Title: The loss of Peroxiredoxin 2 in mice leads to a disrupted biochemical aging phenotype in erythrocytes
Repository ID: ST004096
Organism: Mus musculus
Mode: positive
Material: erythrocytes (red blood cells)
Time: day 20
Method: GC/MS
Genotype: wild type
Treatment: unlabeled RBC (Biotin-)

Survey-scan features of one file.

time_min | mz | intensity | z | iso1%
16.12 | 357.2 | 7.1e4 | 1 | 27
16.12 | 56.1 | 6.6e4 | - | -
16.13 | 280.4 | 1.6e5 | - | -
16.13 | 340.2 | 9.0e4 | - | -
16.13 | 77.1 | 7.4e4 | - | -
16.13 | 250.0 | 7.1e4 | - | -
16.13 | 327.0 | 2.1e5 | - | -
16.14 | 251.1 | 6.8e4 | - | -
16.15 | 264.8 | 1.3e5 | - | -
16.15 | 204.9 | 1.0e5 | - | -
16.15 | 278.9 | 6.4e4 | - | -
16.15 | 326.0 | 1.1e5 | - | -
16.15 | 219.1 | 6.7e4 | - | -
16.15 | 204.0 | 8.6e4 | - | -
16.16 | 280.5 | 2.0e5 | - | -
16.16 | 146.5 | 1.5e5 | - | -
16.16 | 119.1 | 8.6e4 | - | -
16.16 | 192.1 | 1.3e5 | - | -
16.16 | 401.2 | 7.2e4 | - | -
16.16 | 431.3 | 6.3e4 | 1 | 25
16.17 | 135.1 | 1.1e5 | - | -
16.17 | 324.2 | 8.0e4 | - | -
16.17 | 95.4 | 7.6e4 | - | -
16.17 | 416.1 | 6.0e4 | - | -
16.18 | 132.6 | 1.6e5 | - | -
16.19 | 59.1 | 8.2e4 | - | -
16.19 | 118.4 | 7.6e4 | - | -
16.19 | 97.1 | 6.6e4 | - | -
16.19 | 253.0 | 6.2e4 | 1 | 27
16.19 | 205.2 | 1.3e5 | - | -
16.19 | 249.1 | 1.1e5 | - | -
16.20 | 72.4 | 2.4e5 | - | -
16.20 | 251.2 | 9.6e4 | - | -
16.20 | 204.7 | 9.5e4 | - | -
16.20 | 117.0 | 7.1e4 | - | -
16.20 | 176.4 | 6.5e4 | - | -
16.20 | 133.9 | 6.0e4 | - | -
16.21 | 326.1 | 8.4e4 | - | -
16.22 | 96.0 | 3.0e5 | - | -
16.22 | 355.1 | 1.9e5 | - | -
16.22 | 415.2 | 7.3e4 | - | -
16.23 | 344.1 | 7.0e4 | - | -
16.23 | 97.3 | 6.8e4 | - | -
16.24 | 204.7 | 8.0e4 | - | -
16.24 | 339.2 | 7.8e4 | - | -
16.24 | 295.1 | 7.2e4 | - | -
16.24 | 280.2 | 1.1e5 | - | -
16.24 | 146.2 | 9.0e4 | - | -
16.24 | 340.1 | 8.3e4 | - | -
16.24 | 97.0 | 6.0e4 | - | -
16.24 | 269.1 | 7.2e4 | - | -
16.24 | 194.1 | 6.9e4 | - | -
16.26 | 103.1 | 7.4e4 | - | -
16.26 | 431.2 | 6.7e4 | - | -
16.26 | 219.2 | 6.7e4 | - | -
16.26 | 95.4 | 1.5e5 | - | -
16.26 | 72.1 | 9.8e4 | - | -
16.27 | 119.1 | 1.1e5 | - | -
16.27 | 59.0 | 7.0e4 | - | -
16.27 | 268.0 | 6.1e4 | - | -
16.27 | 190.5 | 1.8e5 | - | -
16.27 | 192.8 | 1.3e5 | - | -
16.27 | 177.1 | 1.2e5 | - | -
16.27 | 69.1 | 6.2e4 | - | -
16.28 | 356.3 | 7.2e4 | - | -
16.28 | 338.9 | 6.2e4 | - | -
16.28 | 324.4 | 6.2e4 | - | -
16.28 | 132.6 | 1.3e5 | - | -
16.28 | 195.1 | 6.7e4 | - | -
16.29 | 355.2 | 1.4e5 | - | -
16.29 | 210.1 | 9.4e4 | - | -
16.29 | 77.1 | 8.6e4 | - | -
16.29 | 415.2 | 7.9e4 | - | -
16.29 | 429.4 | 9.2e4 | - | -
16.29 | 130.9 | 8.1e4 | - | -
16.29 | 189.0 | 6.6e4 | - | -
16.30 | 267.1 | 1.8e5 | - | -
16.30 | 72.3 | 1.8e5 | - | -
16.31 | 265.2 | 1.3e5 | - | -
16.31 | 354.9 | 1.2e5 | - | -
16.31 | 163.1 | 9.8e4 | - | -
16.31 | 203.0 | 5.9e4 | - | -
16.31 | 279.7 | 8.3e4 | - | -
16.31 | 134.6 | 6.9e4 | - | -
16.31 | 251.1 | 6.7e4 | - | -
16.32 | 146.1 | 8.2e4 | - | -
16.32 | 59.1 | 7.8e4 | - | -
16.32 | 204.2 | 7.1e4 | - | -
16.32 | 132.2 | 9.0e4 | - | -
16.32 | 190.3 | 8.8e4 | - | -
16.33 | 325.7 | 6.7e4 | - | -
16.33 | 340.6 | 2.2e5 | - | -
16.33 | 117.1 | 9.3e4 | - | -
16.33 | 295.2 | 8.3e4 | 1 | 30
16.33 | 204.7 | 7.3e4 | - | -
16.34 | 253.0 | 7.9e4 | - | -
16.34 | 266.3 | 7.6e4 | - | -
16.34 | 268.3 | 6.9e4 | - | -
16.35 | 431.1 | 9.0e4 | 1 | 35
16.35 | 134.0 | 6.0e4 | - | -
16.36 | 221.1 | 1.6e5 | - | -
16.36 | 430.2 | 7.7e4 | - | -
16.36 | 78.0 | 6.5e4 | - | -
16.36 | 280.3 | 1.7e5 | - | -
16.36 | 77.0 | 8.6e4 | - | -
16.36 | 324.4 | 7.6e4 | - | -
16.37 | 251.3 | 7.6e4 | - | -
16.37 | 194.3 | 6.8e4 | - | -
16.37 | 95.3 | 6.8e4 | - | -
16.37 | 223.1 | 6.4e4 | - | -
16.37 | 339.3 | 6.0e4 | - | -
16.38 | 283.1 | 2.0e5 | - | -
16.38 | 129.2 | 1.4e5 | - | -
16.38 | 57.1 | 6.2e4 | - | -
16.38 | 205.2 | 1.7e5 | - | -
16.38 | 190.5 | 1.2e5 | - | -
16.38 | 340.2 | 9.0e4 | - | -
16.38 | 195.1 | 7.1e4 | - | -
16.38 | 103.1 | 6.9e4 | - | -
16.38 | 328.0 | 6.8e4 | - | -
16.38 | 193.9 | 6.7e4 | - | -
16.38 | 130.1 | 6.4e4 | - | -
16.39 | 429.2 | 1.7e5 | - | -
16.39 | 72.2 | 1.3e5 | - | -
16.39 | 310.6 | 1.2e5 | - | -
16.39 | 338.4 | 6.5e4 | - | -
16.39 | 128.8 | 7.4e4 | - | -
16.39 | 266.8 | 1.0e5 | - | -
16.39 | 415.1 | 8.0e4 | - | -
16.39 | 135.1 | 8.0e4 | - | -
16.39 | 78.2 | 6.6e4 | - | -
16.39 | 285.1 | 6.5e4 | - | -
16.40 | 149.1 | 1.2e5 | - | -
16.40 | 279.1 | 6.1e4 | - | -
16.40 | 203.3 | 6.6e4 | - | -
16.41 | 251.0 | 1.1e5 | - | -
16.41 | 311.0 | 8.8e4 | - | -
16.41 | 266.2 | 8.6e4 | - | -
16.41 | 324.7 | 1.2e5 | - | -
16.41 | 265.1 | 1.1e5 | - | -
16.42 | 148.1 | 1.2e5 | - | -
16.42 | 309.3 | 6.3e4 | - | -
16.42 | 193.3 | 1.5e5 | - | -
16.42 | 253.2 | 6.1e4 | - | -
16.43 | 205.8 | 1.8e5 | - | -
16.43 | 72.0 | 8.2e4 | - | -
16.43 | 78.2 | 6.7e4 | - | -
16.44 | 267.1 | 1.6e5 | - | -
16.44 | 133.9 | 8.5e4 | - | -
16.44 | 59.1 | 7.5e4 | - | -
16.44 | 328.1 | 7.8e4 | - | -
16.44 | 356.2 | 9.4e4 | - | -
16.44 | 119.0 | 6.3e4 | - | -
16.45 | 339.9 | 9.5e4 | - | -
16.45 | 132.6 | 1.5e5 | - | -
16.45 | 280.1 | 1.1e5 | - | -
16.46 | 279.4 | 1.0e5 | - | -
16.46 | 253.0 | 7.5e4 | - | -
16.46 | 88.8 | 9.2e4 | - | -
16.46 | 193.1 | 2.6e5 | - | -
16.46 | 72.2 | 1.7e5 | - | -
16.47 | 327.0 | 1.3e5 | - | -
16.47 | 413.2 | 6.3e4 | - | -
16.48 | 145.3 | 6.3e4 | - | -
16.48 | 295.2 | 6.3e4 | - | -
16.48 | 268.2 | 7.2e4 | - | -
16.49 | 190.2 | 1.0e5 | - | -
16.49 | 134.9 | 7.4e4 | - | -
16.49 | 118.7 | 6.9e4 | - | -
16.49 | 356.2 | 6.4e4 | - | -
16.49 | 218.9 | 6.4e4 | - | -
16.50 | 355.1 | 1.6e5 | 1 | 36
16.50 | 430.1 | 9.8e4 | - | -
16.51 | 251.0 | 8.7e4 | - | -
16.51 | 415.3 | 7.5e4 | - | -
16.51 | 296.2 | 6.5e4 | - | -
16.51 | 165.0 | 6.2e4 | - | -
16.51 | 326.1 | 1.2e5 | - | -
16.51 | 145.9 | 7.3e4 | - | -
16.51 | 279.6 | 6.3e4 | - | -
16.52 | 78.1 | 6.6e4 | - | -
16.52 | 357.2 | 6.2e4 | - | -
16.53 | 117.1 | 7.1e4 | - | -
16.53 | 267.1 | 1.8e5 | - | -
16.53 | 342.1 | 1.5e5 | - | -
16.53 | 95.4 | 7.5e4 | - | -
16.53 | 97.0 | 7.2e4 | - | -
16.54 | 431.1 | 7.5e4 | - | -
16.54 | 356.2 | 7.2e4 | - | -
16.54 | 77.0 | 6.9e4 | - | -
16.54 | 179.1 | 6.1e4 | - | -
16.54 | 280.0 | 9.8e4 | - | -
16.54 | 191.9 | 7.4e4 | - | -
16.54 | 194.3 | 7.3e4 | - | -
16.55 | 146.3 | 1.4e5 | - | -
16.55 | 279.3 | 6.9e4 | - | -
16.56 | 72.4 | 2.8e5 | - | -
16.56 | 149.1 | 1.0e5 | - | -
16.56 | 326.6 | 8.0e4 | - | -
16.57 | 145.4 | 6.9e4 | - | -
